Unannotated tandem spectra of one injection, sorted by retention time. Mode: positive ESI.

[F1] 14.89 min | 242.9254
tall at m/z 106.9731; 226.2250.
medium at m/z 59.9690; 61.9651; 111.0560; 177.9591; 180.1820; 183.0741; 197.0780; 200.7640; 208.0800; 214.2730; 225.1700.
short at m/z 108.9850; 131.0220; 184.9150; 202.8120.

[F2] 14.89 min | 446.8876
tall at m/z 174.9010; 242.9160.
medium at m/z 82.8760; 89.0000; 106.9490; 120.9960; 133.1161; 140.1540; 158.8121; 163.9200; 197.8390; 234.8281; 315.1641; 359.3680; 360.8750; 385.1641; 406.3600; 429.1790.
short at m/z 311.0530; 363.2310.

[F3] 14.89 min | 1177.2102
tall at m/z 878.9584; 893.0102; 967.0292; 1055.0996.
medium at m/z 167.0551; 221.0842; 239.0947; 299.0612; 355.0704; 610.9871; 668.9542; 670.9546; 742.9738; 743.9767; 744.9722; 790.8876; 803.9435; 804.9401; 876.9585; 877.9590; 892.0101; 965.0316; 966.0281; 985.0411.
short at m/z 534.9701; 759.0245; 833.0422; 1054.1029.

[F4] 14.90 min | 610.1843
tall at m/z 220.9520; 284.8010; 354.9750.
medium at m/z 105.1460; 148.8730; 251.0390; 270.9350; 281.0750; 283.1380; 298.9651; 329.1430; 338.0861; 355.3881; 371.0171; 386.0020; 414.8401; 419.1890; 565.4971; 566.8080; 591.5090; 608.0060.
short at m/z 89.0530; 177.1910.

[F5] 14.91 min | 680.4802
tall at m/z 551.4011; 607.4860; 663.4810.
medium at m/z 495.1480; 495.4630; 664.0770.
short at m/z 608.4011.

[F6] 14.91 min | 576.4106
tall at m/z 89.0230; 133.1390; 165.0510; 177.1040; 277.1710; 559.2570; 559.7030.
medium at m/z 85.0320; 90.9510; 149.0550; 195.1290; 224.9000; 233.1061; 236.9170; 298.3170; 299.3370; 303.1410; 303.9350; 304.9840; 321.3560; 358.9240; 389.3620; 416.1160; 447.1050; 447.4780; 499.4000; 508.5180; 512.7200.

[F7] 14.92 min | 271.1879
tall at m/z 57.9691; 123.1570.
medium at m/z 84.0491; 140.0760; 182.8460; 230.0730; 237.0680; 244.0921; 254.0230.
short at m/z 56.9830; 231.2800.

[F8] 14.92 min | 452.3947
tall at m/z 89.0711; 133.0710; 239.1230.
medium at m/z 145.0151; 217.1350; 227.1650; 255.1201; 261.2050; 294.7330; 301.1880; 317.1641; 435.1620.
short at m/z 96.9290; 112.8440; 157.1071; 194.9790; 223.1420; 241.3040.

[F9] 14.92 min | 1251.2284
tall at m/z 149.0690; 221.0470; 224.8220; 401.0010; 461.8110; 534.9100; 682.8840; 731.1301; 744.0350; 864.9310; 878.7700; 1041.0670.
medium at m/z 285.1960; 460.7990; 597.0680; 610.9611; 669.9630; 670.7930; 728.9870; 729.8840; 776.8121; 788.9460; 817.1400; 863.7600; 878.0491; 952.8630; 1040.7571; 1058.2590.

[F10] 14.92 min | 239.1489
tall at m/z 89.0630; 133.0211; 135.0400.
medium at m/z 86.9730; 92.8950; 95.0370; 119.0470; 123.0480; 137.0650; 140.0750; 163.1240; 177.0460; 221.0650.

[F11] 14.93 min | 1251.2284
tall at m/z 117.9415; 128.1158; 149.0448; 167.0550; 225.0414; 239.0949; 245.0036; 296.7436; 299.0621; 443.8843; 460.9508; 518.1282; 534.9688; 536.9694; 789.8925; 790.8887; 938.6745; 1240.1218.

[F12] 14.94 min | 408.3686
tall at m/z 89.0061; 195.1340.
medium at m/z 85.0620; 103.0301; 105.0260; 131.1120; 133.0070; 150.9500; 176.9671; 183.1150; 223.1151; 345.1471; 363.3980; 391.3890.
short at m/z 71.0210; 106.9560; 162.9830; 169.0080; 212.0241; 224.9450; 250.0120; 256.9350; 340.7220; 348.3140; 363.0960; 390.1440.

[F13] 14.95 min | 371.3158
tall at m/z 111.1121; 129.0580; 147.1310.
medium at m/z 71.0240; 101.0540; 259.1190.
short at m/z 98.8900; 115.1210; 285.0040.

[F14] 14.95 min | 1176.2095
tall at m/z 148.9890; 221.0520; 280.9871; 789.9440; 803.9951; 878.0670; 892.0790; 966.0281; 1054.1870.
medium at m/z 225.1780; 358.8620; 419.0741; 420.0091; 475.9350; 534.8931; 535.2360; 609.9270; 655.9040; 668.9020; 670.1280; 715.8450; 743.0870; 743.9800; 788.9061; 817.8030; 831.0390; 877.1150; 965.1700.

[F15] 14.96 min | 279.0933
tall at m/z 279.0911.
medium at m/z 148.9960; 195.1531; 218.9800; 223.0200; 250.9440.
short at m/z 56.9050; 94.1210; 155.0570; 166.9730; 200.9590; 204.8630; 220.1420; 233.2121.

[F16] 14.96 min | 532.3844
tall at m/z 89.0791; 133.0590; 515.3630.
medium at m/z 149.1341; 167.9890; 177.2221; 209.0560; 233.0791; 237.1140; 277.1770; 291.2740; 321.2740; 329.2960; 402.9910; 403.3630; 476.8650; 513.8550; 515.0220.
short at m/z 151.0930; 160.8040; 173.1240.

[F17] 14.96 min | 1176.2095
tall at m/z 239.0945; 877.9562; 892.0094; 966.0286; 1054.0977.
medium at m/z 147.0992; 147.1061; 147.1133; 147.1205; 213.8560; 221.0842; 226.1333; 240.0954; 318.0769; 355.0699; 475.0047; 489.0521; 559.1296; 593.1797; 669.9585; 743.9697; 762.0509; 789.8882; 803.9399; 846.4273; 876.9561; 965.0278.
short at m/z 112.8712.

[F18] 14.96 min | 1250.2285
tall at m/z 149.0051; 221.0901; 239.0910; 401.0280; 475.0190; 595.0231; 670.0731; 788.8530; 789.8831; 818.0021; 863.9090; 877.9980; 950.9450; 952.0560; 966.0630; 1040.1160; 1128.1230.
medium at m/z 222.0301; 299.1150; 355.1671; 461.0331; 535.0060; 595.9310; 609.8510; 655.0161; 802.9391; 803.9150; 1054.2180.

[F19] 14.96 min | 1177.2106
tall at m/z 149.0060; 166.9641; 299.0360; 594.8380; 745.0020; 789.9480; 790.8281; 878.9991; 893.0991; 966.0130; 967.0370; 1055.2170.
medium at m/z 221.0811; 223.0640; 238.9620; 400.9900; 402.9330; 430.9011; 463.0130; 534.8030; 537.0910; 742.8400; 743.9300; 789.1671; 804.0100; 804.9720; 878.0810; 967.5491.

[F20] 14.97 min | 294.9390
tall at m/z 90.9550; 158.8860.
medium at m/z 171.0540; 227.0570.
short at m/z 58.9030; 95.0500; 201.0620.

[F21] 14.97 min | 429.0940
tall at m/z 73.0170; 147.0701; 149.0561; 340.9610.
medium at m/z 74.0940; 324.8871.

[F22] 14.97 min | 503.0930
tall at m/z 146.9041; 149.0630; 281.1190; 298.9980.
medium at m/z 72.9610; 221.2520; 282.1341; 326.8740; 328.2581; 340.9651.
short at m/z 220.8920; 299.3610; 339.1940; 344.9220; 365.9620; 414.8950.

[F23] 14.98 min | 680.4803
tall at m/z 495.2870; 551.3801; 607.4350; 663.4891.
medium at m/z 255.1850; 518.9170; 551.8000; 663.1221; 663.8860; 664.9901.
short at m/z 159.0000; 439.3560; 552.2880.

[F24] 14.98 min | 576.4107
tall at m/z 89.0700; 133.1070; 277.2291; 447.1590; 559.5450.
medium at m/z 86.9980; 131.0250; 167.0540; 177.0871; 209.1380; 221.0230; 239.0830; 243.2300; 259.0941; 286.2910; 304.9120; 355.7830; 441.3980; 471.4620; 499.3800.
short at m/z 80.9560; 192.9850; 211.2340; 233.2730; 261.2950; 347.2650; 371.8190; 496.4940.

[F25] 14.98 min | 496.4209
tall at m/z 133.0280; 283.2350.
medium at m/z 89.0490; 105.0241; 165.0570; 177.0560; 226.9390; 350.9370; 461.3300; 479.1190.
short at m/z 90.9950; 121.0580; 221.1460; 267.0880; 297.1190; 375.1441; 479.4520.

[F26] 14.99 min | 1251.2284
tall at m/z 148.9700; 221.0660; 789.9430; 864.9210; 878.9300; 952.9661; 1041.0601; 1129.1630.
medium at m/z 299.1060; 401.0361; 415.1920; 461.0850; 461.9711; 462.9781; 535.1210; 535.9460; 594.8970; 611.0830; 668.9290; 743.9210; 789.0590; 790.9330; 817.8790; 818.9011; 863.9321; 877.9210; 951.0660; 967.0541.

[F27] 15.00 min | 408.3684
tall at m/z 89.0840; 195.0671.
medium at m/z 221.1270; 223.0400; 240.3030; 250.0831; 262.1250; 314.9240; 391.3871.
short at m/z 99.1230; 163.9780; 183.0230; 203.9540; 236.2290; 361.1760; 363.2030; 372.1700.

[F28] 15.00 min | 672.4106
tall at m/z 88.9970; 105.1370; 133.1690; 177.0750; 223.1271; 225.1200; 447.3650; 551.4271; 655.3721.
medium at m/z 86.8921; 121.1110; 131.0710; 169.1390; 221.0790; 226.9300; 238.9740; 313.1960; 315.0880; 355.1260; 362.8741; 373.0970; 416.4700; 417.2280; 551.8951; 583.4990; 601.7320; 637.4620; 658.6720.

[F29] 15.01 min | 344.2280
tall at m/z 89.0510; 133.1121; 327.0670; 327.3800.
medium at m/z 180.2130; 283.2560; 297.7190; 308.1000.
short at m/z 240.9540; 267.0720.

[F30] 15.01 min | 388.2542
tall at m/z 89.0170; 111.0340; 129.0940; 133.0850; 147.0310; 177.0110; 371.1490.
medium at m/z 70.9670; 100.9511; 188.0910; 258.9711; 265.0680; 305.1250; 346.8170.
short at m/z 236.7270; 241.2410; 260.9910; 327.0930; 352.9550.

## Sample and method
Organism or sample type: Komagataella phaffii
Acquired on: Orbitrap ID-X
Method: reverse phase, positive mode, MSn (MS3) on Orbitrap ID-X
Material: yeast cells
Dataset: Komagataella phaffii lipids RP IDX
Repository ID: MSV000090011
